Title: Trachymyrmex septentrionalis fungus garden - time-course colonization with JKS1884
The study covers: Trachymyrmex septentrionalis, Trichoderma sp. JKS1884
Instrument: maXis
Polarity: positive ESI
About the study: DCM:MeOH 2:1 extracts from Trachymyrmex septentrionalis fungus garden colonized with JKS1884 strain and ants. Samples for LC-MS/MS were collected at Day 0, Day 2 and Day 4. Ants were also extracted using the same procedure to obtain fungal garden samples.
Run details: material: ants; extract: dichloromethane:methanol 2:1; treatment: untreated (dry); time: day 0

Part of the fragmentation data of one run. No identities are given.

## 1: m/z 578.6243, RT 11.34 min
# m/z (Th)	relative abundance
578.6216	1000
300.3231	233
576.6391	129
575.4095	113
282.3167	112
295.2981	105
270.3096	99
492.5505	69
296.3256	66
300.3584	58

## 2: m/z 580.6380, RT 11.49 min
# m/z (Th)	relative abundance
578.6289	1000
580.6372	614
300.3321	302
239.2403	107
282.3084	106
562.6172	89
295.3006	78
324.3362	77
301.3277	74
384.4237	73

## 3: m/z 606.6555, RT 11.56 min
# m/z (Th)	relative abundance
606.6556	1000
296.3311	220
352.3910	148
328.3560	87
604.6393	72
353.3979	60
297.3328	53
323.3336	52
282.2802	48
284.3222	47

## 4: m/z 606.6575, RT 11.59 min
# m/z (Th)	relative abundance
606.6562	1000
296.3277	147
282.3193	108
352.3900	92
356.3865	91
604.6556	70
590.6417	63
267.2691	57
284.3350	52
353.3862	50

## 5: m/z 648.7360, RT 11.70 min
# m/z (Th)	relative abundance
648.7358	1000
646.7415	92
183.0795	67
197.0820	54
98.9901	46
379.4161	43
646.4703	42
645.6862	39
312.3607	39
335.1644	35

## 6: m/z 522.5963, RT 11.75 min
# m/z (Th)	relative abundance
522.5931	1000
296.3279	99
270.3138	91
268.3046	81
520.5814	81
506.5623	71
300.3243	39
111.1202	34
123.0843	34
297.3395	33

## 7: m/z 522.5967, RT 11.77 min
# m/z (Th)	relative abundance
522.5925	1000
520.5822	123
296.3270	116
268.3065	72
506.5662	48
268.2821	41
270.3110	38
272.2908	35
356.3841	35
508.2209	34

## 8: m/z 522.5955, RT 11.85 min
# m/z (Th)	relative abundance
522.5931	1000
268.3080	113
270.3148	96
296.3329	72
520.5797	55
284.3337	50
111.1248	37
267.2802	34
294.3267	33
269.3007	32

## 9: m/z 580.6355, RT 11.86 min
# m/z (Th)	relative abundance
580.6285	1000
578.6249	931
300.3231	428
282.3112	212
324.3635	189
282.2748	183
301.3231	174
356.3871	148
301.3484	120
384.4168	109

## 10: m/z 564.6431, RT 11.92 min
# m/z (Th)	relative abundance
564.6424	1000
328.3539	30
282.2771	17
312.3605	15
340.3900	12
284.3297	11
562.6326	10
282.3206	6
561.3941	6
341.3926	6

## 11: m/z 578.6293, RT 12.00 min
# m/z (Th)	relative abundance
578.6232	1000
300.3253	636
576.6478	148
295.2992	134
301.3330	111
296.3279	110
576.6111	93
268.2990	92
576.4282	87
284.3343	78

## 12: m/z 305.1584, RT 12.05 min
# m/z (Th)	relative abundance
305.1561	1000
303.1350	62
303.1637	60
188.0818	45
212.2408	40
220.2184	38

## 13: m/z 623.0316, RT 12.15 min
# m/z (Th)	relative abundance
540.0063	1000
623.0310	890
620.7061	466
477.9896	461
558.0149	361
393.9724	303
475.9939	223
413.9783	191
455.9863	173
415.9718	160

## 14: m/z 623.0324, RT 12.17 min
# m/z (Th)	relative abundance
540.0060	1000
623.0308	851
477.9901	328
558.0198	257
620.7087	244
393.9695	233
475.9935	208
455.9870	180
413.9762	145
415.9691	117

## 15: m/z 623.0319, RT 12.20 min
# m/z (Th)	relative abundance
623.0322	1000
540.0066	986
477.9868	461
558.0162	320
393.9696	257
455.9881	249
413.9740	228
620.7094	205
475.9954	198
415.9717	164

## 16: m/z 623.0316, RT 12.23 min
# m/z (Th)	relative abundance
540.0067	1000
623.0335	780
477.9865	465
558.0180	370
393.9682	223
475.9946	187
413.9785	157
455.9894	155
415.9721	153
331.9534	121

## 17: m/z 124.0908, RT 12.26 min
# m/z (Th)	relative abundance
124.0920	1000
107.0658	205
122.0982	64
121.0906	34

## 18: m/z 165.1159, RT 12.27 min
# m/z (Th)	relative abundance
124.0899	1000
107.0636	288
149.0878	243
163.1015	224
148.0931	108
137.1071	99
105.0686	90
125.0777	82
122.0768	76
97.0832	68

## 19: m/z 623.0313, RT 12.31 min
# m/z (Th)	relative abundance
540.0064	1000
623.0305	920
558.0151	364
477.9862	356
475.9917	190
393.9695	185
455.9826	164
541.0083	134
331.9538	127
413.9750	118

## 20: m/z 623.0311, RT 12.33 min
# m/z (Th)	relative abundance
623.0316	1000
540.0038	973
477.9861	378
558.0150	323
475.9937	249
393.9717	198
455.9879	179
413.9733	129
541.0048	125
415.9716	105

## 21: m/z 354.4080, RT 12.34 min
# m/z (Th)	relative abundance
354.4080	1000
230.1393	216
148.0895	60
271.1623	36
208.2071	35
262.0828	33
338.3693	31
116.9715	29
173.0850	29
161.9718	29

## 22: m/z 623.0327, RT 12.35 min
# m/z (Th)	relative abundance
540.0055	1000
623.0311	943
477.9897	417
558.0154	369
475.9930	284
393.9696	250
455.9844	169
413.9755	158
331.9536	156
415.9721	138

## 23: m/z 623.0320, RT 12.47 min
# m/z (Th)	relative abundance
623.0310	1000
540.0056	915
477.9888	361
558.0167	279
393.9698	203
475.9924	200
455.9867	165
413.9761	137
415.9720	127
541.0089	99

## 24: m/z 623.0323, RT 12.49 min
# m/z (Th)	relative abundance
540.0059	1000
623.0319	917
477.9884	418
558.0165	341
475.9932	232
393.9695	231
455.9872	208
415.9707	150
413.9753	148
541.0083	119

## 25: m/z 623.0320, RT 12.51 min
# m/z (Th)	relative abundance
623.0328	1000
540.0062	991
477.9895	406
558.0166	337
393.9706	218
475.9938	202
455.9871	201
413.9771	128
415.9716	121
541.0095	109

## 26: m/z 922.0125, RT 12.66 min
# m/z (Th)	relative abundance
922.0186	1000
622.0322	259
705.9801	105
250.9328	68
644.0156	68
282.8787	62
817.2050	62
807.9713	62
710.4283	56
529.6766	54

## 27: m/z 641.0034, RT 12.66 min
# m/z (Th)	relative abundance
602.0223	1000
622.0390	291
603.0247	167
640.9983	157
282.8863	139
459.8529	111
562.0085	106
415.7365	104
308.9389	94
331.8087	94

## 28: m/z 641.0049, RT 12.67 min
# m/z (Th)	relative abundance
602.0229	1000
603.0247	359
622.0298	194
622.0615	187
604.0343	125
455.9888	114
520.0005	112
582.0140	109
362.9562	92
609.6108	92

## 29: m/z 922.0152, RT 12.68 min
# m/z (Th)	relative abundance
922.0132	1000
622.0331	141
705.9822	114
301.1398	81
380.8902	46
697.6392	42
830.3552	38
623.0280	36
540.9477	35
257.1212	35

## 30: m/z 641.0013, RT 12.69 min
# m/z (Th)	relative abundance
602.0234	1000
622.0384	255
641.0080	238
601.9792	182
540.0127	141
517.0165	129
603.0276	125
509.3635	107
250.9422	103
393.9765	101
